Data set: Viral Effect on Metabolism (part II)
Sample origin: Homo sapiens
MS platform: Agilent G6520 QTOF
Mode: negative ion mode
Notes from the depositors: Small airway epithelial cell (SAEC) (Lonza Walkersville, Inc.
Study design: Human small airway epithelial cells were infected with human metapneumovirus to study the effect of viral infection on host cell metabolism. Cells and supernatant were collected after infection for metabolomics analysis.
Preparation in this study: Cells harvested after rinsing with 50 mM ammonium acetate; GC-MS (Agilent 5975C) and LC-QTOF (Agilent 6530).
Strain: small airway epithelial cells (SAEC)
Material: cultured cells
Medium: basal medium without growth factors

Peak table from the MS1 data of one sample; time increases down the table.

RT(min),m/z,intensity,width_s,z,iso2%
18.75,191.019,1.3e3,13,-,-
18.75,134.046,1.2e3,9,-,-
18.77,469.985,2.8e3,11,-,-
18.77,503.997,2.8e3,11,1,18
18.77,448.271,1.2e3,103,-,-
18.78,463.019,2.1e3,10,-,-
18.78,197.037,1.6e3,20,-,-
18.80,423.276,1.4e3,82,-,-
18.80,408.012,1.3e3,13,-,-
18.83,365.233,1.2e3,8,-,-
18.83,967.996,1.2e3,8,-,-
18.83,419.277,1.0e3,18,-,-
18.85,263.040,9.9e2,10,-,-
18.87,463.283,1.5e3,25,-,-
18.87,347.215,1.2e3,11,-,-
18.90,461.288,1.3e3,53,-,-
18.93,247.057,2.1e3,14,-,-
18.93,193.054,1.9e3,146,-,-
18.97,116.072,1.3e3,61,-,-
18.97,98.952,1.0e3,40,-,-
18.97,419.271,9.9e2,29,-,-
18.97,515.277,9.9e2,19,-,-
18.98,473.282,2.3e3,302,-,-
18.98,186.987,1.1e3,7,-,-
18.98,253.073,1.0e3,11,-,-
19.02,175.163,1.3e3,107,-,-
19.02,417.269,1.0e3,18,-,-
19.05,174.059,1.7e3,79,-,-
19.05,591.336,1.1e3,27,-,-
19.07,390.253,3.3e3,263,-,-
19.08,285.046,1.9e3,54,-,-
19.08,297.201,1.2e3,78,-,-
19.08,499.275,1.1e3,25,-,-
19.08,198.955,1.1e3,18,-,-
19.10,132.998,1.1e3,28,-,-
19.12,489.275,1.5e3,48,-,-
19.12,284.266,1.5e3,11,-,-
19.12,235.181,1.2e3,144,-,-
19.13,448.275,9.7e2,11,-,-
19.15,408.281,3.4e3,231,-,-
19.15,263.038,1.2e3,42,-,-
19.17,194.939,2.7e3,124,-,-
19.17,364.237,1.6e3,170,-,-
19.17,192.905,1.2e3,10,-,-
19.18,423.275,1.3e3,29,-,-
19.20,210.915,1.9e3,133,-,-
19.20,450.314,1.9e3,87,-,-
19.20,337.235,1.2e3,9,-,-
19.22,583.350,1.1e3,22,-,-
19.23,271.021,9.9e2,9,-,-
19.25,432.265,1.2e3,40,-,-
19.25,128.035,1.1e3,10,-,-
19.27,380.004,2.4e3,12,-,-
19.27,364.025,2.0e3,11,1,-
19.27,196.061,1.5e3,10,-,-
19.27,284.040,1.2e3,9,-,-
19.27,286.912,1.1e3,15,-,-
19.27,409.279,1.0e3,68,-,-
19.28,216.051,3.1e3,10,-,-
19.28,172.062,2.1e3,11,-,-
19.28,196.063,1.2e3,12,-,-
19.28,359.019,1.1e3,7,-,-
19.28,238.033,9.8e2,10,-,-
19.30,368.999,2.5e3,10,-,-
19.30,197.037,1.2e3,13,-,-
19.30,291.213,1.1e3,40,-,-
19.32,426.020,1.7e3,15,-,-
19.32,241.052,1.3e3,9,-,-
19.32,347.210,9.8e2,33,-,-
19.33,249.025,1.9e3,11,-,-
19.33,463.281,1.1e3,7,-,-
19.35,241.011,1.5e3,15,-,-
19.37,227.201,1.5e3,99,-,-
19.37,197.041,1.2e3,9,-,-
19.38,376.943,2.9e3,12,-,-
19.40,249.023,2.3e3,39,-,-
19.42,1034.990,1.4e3,6,-,-
19.42,253.217,1.3e3,64,-,-
19.42,1177.238,1.2e3,22,-,-
19.45,364.239,1.2e3,6,-,-
19.47,257.925,1.1e3,77,-,-
19.48,210.917,2.1e3,52,-,-
19.48,609.351,1.3e3,100,-,-
19.48,307.077,1.0e3,23,-,-
19.52,297.204,1.0e3,15,-,-
19.53,423.275,1.4e3,48,-,-
19.55,403.555,2.4e3,10,2,-
19.55,155.947,2.3e3,142,-,-
19.55,463.290,1.4e3,16,-,-
19.55,479.973,1.4e3,13,-,-
19.55,253.072,1.1e3,14,-,-
19.57,808.117,3.2e3,12,1,14
19.58,463.996,3.2e3,11,1,-
19.58,365.236,1.2e3,5,-,-
19.60,292.890,2.0e3,95,-,-
19.60,475.297,1.1e3,19,-,-
19.63,325.019,1.0e3,35,-,-
19.65,209.069,1.3e3,144,-,-
19.65,176.980,1.1e3,15,-,-
19.67,487.283,1.1e3,46,-,-
